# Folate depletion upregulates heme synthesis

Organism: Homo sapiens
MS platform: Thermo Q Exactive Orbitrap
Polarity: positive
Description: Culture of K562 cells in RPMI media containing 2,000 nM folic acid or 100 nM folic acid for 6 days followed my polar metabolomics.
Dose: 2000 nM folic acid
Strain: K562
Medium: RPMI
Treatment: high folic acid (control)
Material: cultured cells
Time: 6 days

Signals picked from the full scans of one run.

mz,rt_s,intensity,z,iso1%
659.671,891,1.3e5,-,-
129.139,896,9.6e5,-,-
152.048,896,7.2e5,-,-
331.002,896,1.8e5,-,-
714.727,896,1.6e5,-,-
714.811,896,1.2e5,-,-
659.903,896,9.8e4,-,-
186.149,896,9.1e4,-,-
156.077,933,1.4e5,-,-
163.072,937,1.2e5,-,-
129.139,939,8.9e5,-,-
162.076,944,9.9e4,-,-
129.139,952,8.7e5,-,-
74.097,957,5.8e5,-,-
162.929,957,1.5e5,-,-
129.139,998,8.5e5,-,-
119.086,1001,1.1e5,-,-
119.082,1003,1.4e5,-,-
74.097,1016,6.1e5,-,-
119.086,1022,1.2e5,-,-
374.904,1029,1.7e5,-,-
129.139,1031,8.2e5,-,-
147.077,1044,5.1e5,1,7
128.954,1051,6.1e5,-,-
119.086,1057,1.2e5,-,-
74.097,1064,5.6e5,-,-
233.968,1068,1.0e5,-,-
129.139,1071,9.6e5,-,-
89.107,1073,2.2e5,-,-
144.982,1077,1.4e5,-,-
159.169,1079,3.9e5,-,-
128.954,1086,9.6e5,-,-
143.040,1086,3.8e5,-,-
141.139,1088,1.3e5,-,-
128.954,1097,9.8e5,-,-
296.926,1097,1.6e5,-,-
119.086,1097,1.2e5,-,-
102.013,1101,1.6e5,-,-
135.077,1103,2.7e5,-,-
105.066,1103,1.3e5,-,-
120.024,1103,1.1e5,-,-
136.950,1103,9.3e4,-,-
128.954,1106,1.2e6,-,-
186.944,1110,1.3e5,-,-
218.949,1110,1.0e5,-,-
75.055,1114,3.1e5,-,-
308.886,1119,1.4e5,-,-
414.851,1119,1.1e5,-,-
250.051,1121,1.8e5,-,-
166.975,1127,1.5e5,-,-
144.928,1127,1.3e5,-,-
128.948,1132,1.1e6,-,-
202.922,1132,2.9e5,-,-
268.893,1132,2.2e5,-,-
180.964,1132,2.2e5,-,-
374.858,1132,1.3e5,-,-
877.748,1134,1.3e5,-,-
835.757,1136,2.6e5,-,-
128.944,1136,2.3e5,-,-
274.935,1136,1.8e5,-,-
119.086,1136,1.5e5,-,-
917.766,1136,1.4e5,-,-
140.068,1136,1.3e5,-,-
741.285,1136,1.1e5,-,-
378.879,1136,9.3e4,-,-
130.958,1138,1.6e6,-,-
466.842,1138,1.3e6,-,-
342.886,1138,8.8e5,-,-
128.960,1138,7.6e5,-,-
696.821,1138,6.1e5,-,-
729.794,1138,5.6e5,-,-
212.033,1138,5.5e5,-,-
791.794,1138,5.0e5,-,-
749.802,1138,4.9e5,-,-
771.785,1138,4.8e5,-,-
709.784,1138,4.5e5,-,-
128.936,1138,2.1e5,-,-
582.340,1138,1.8e5,-,-
674.837,1138,1.8e5,-,-
102.974,1138,1.7e5,-,-
292.908,1138,1.6e5,-,-
286.928,1138,1.5e5,-,-
84.964,1138,1.4e5,-,-
968.775,1138,1.4e5,-,-
73.196,1138,1.2e5,-,-
764.738,1140,1.6e6,1,10
541.820,1140,1.5e6,-,-
698.766,1140,1.5e6,-,-
420.867,1140,1.4e6,-,-
804.759,1140,1.3e6,1,7
605.793,1140,9.9e5,-,-
632.848,1140,9.4e5,-,-
603.821,1140,8.7e5,-,-
550.839,1140,8.7e5,-,-
548.866,1140,7.9e5,-,-
906.777,1140,7.8e5,-,-
634.820,1140,7.6e5,-,-
380.900,1140,7.3e5,-,-
716.830,1140,7.0e5,-,-
128.992,1140,6.0e5,-,-
